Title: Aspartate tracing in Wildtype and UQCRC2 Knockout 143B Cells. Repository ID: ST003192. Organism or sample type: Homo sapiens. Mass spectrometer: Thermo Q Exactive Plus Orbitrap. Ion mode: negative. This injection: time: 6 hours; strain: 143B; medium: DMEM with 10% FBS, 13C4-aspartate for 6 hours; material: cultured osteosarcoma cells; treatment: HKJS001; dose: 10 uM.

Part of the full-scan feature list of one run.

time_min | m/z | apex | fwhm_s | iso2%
4.26 | 157.116 | 7.9e4 | 20 | -
4.28 | 90.008 | 1.8e5 | 10 | -
4.28 | 236.059 | 6.0e4 | 19 | -
4.28 | 820.570 | 3.0e4 | 9 | -
4.28 | 142.094 | 2.7e4 | 23 | -
4.28 | 139.039 | 2.7e4 | 19 | -
4.28 | 85.998 | 2.6e4 | 16 | -
4.28 | 72.008 | 2.3e4 | 9 | -
4.28 | 211.097 | 2.3e4 | 6 | -
4.31 | 101.023 | 2.0e5 | 23 | -
4.31 | 118.040 | 5.1e4 | 12 | -
4.31 | 92.024 | 4.4e4 | 9 | -
4.31 | 107.043 | 4.0e4 | 9 | -
4.31 | 84.950 | 2.8e4 | 12 | -
4.33 | 157.115 | 8.6e4 | 6 | -
4.33 | 130.040 | 4.7e4 | 10 | -
4.33 | 126.091 | 2.9e4 | 13 | -
4.33 | 218.207 | 2.7e4 | 9 | -
4.33 | 130.058 | 2.6e4 | 6 | -
4.33 | 451.173 | 2.4e4 | 41 | -
4.36 | 115.039 | 2.3e5 | 155 | -
4.36 | 120.055 | 6.7e4 | 12 | -
4.36 | 262.067 | 6.0e4 | 36 | -
4.36 | 105.044 | 5.4e4 | 12 | -
4.36 | 148.050 | 4.7e4 | 10 | -
4.36 | 133.051 | 4.3e4 | 7 | -
4.36 | 183.065 | 3.0e4 | 9 | -
4.36 | 175.061 | 2.9e4 | 7 | -
4.36 | 157.186 | 2.7e4 | 38 | -
4.36 | 162.066 | 2.6e4 | 6 | -
4.38 | 127.014 | 3.7e4 | 65 | -
4.38 | 99.924 | 2.7e4 | 6 | -
4.38 | 201.148 | 2.7e4 | 12 | -
4.38 | 242.184 | 2.2e4 | 4 | -
4.40 | 157.129 | 8.0e4 | 10 | -
4.40 | 108.020 | 5.3e4 | 10 | -
4.40 | 125.899 | 4.5e4 | 7 | -
4.40 | 152.070 | 3.4e4 | 79 | -
4.40 | 82.040 | 3.0e4 | 12 | -
4.40 | 186.084 | 2.7e4 | 6 | -
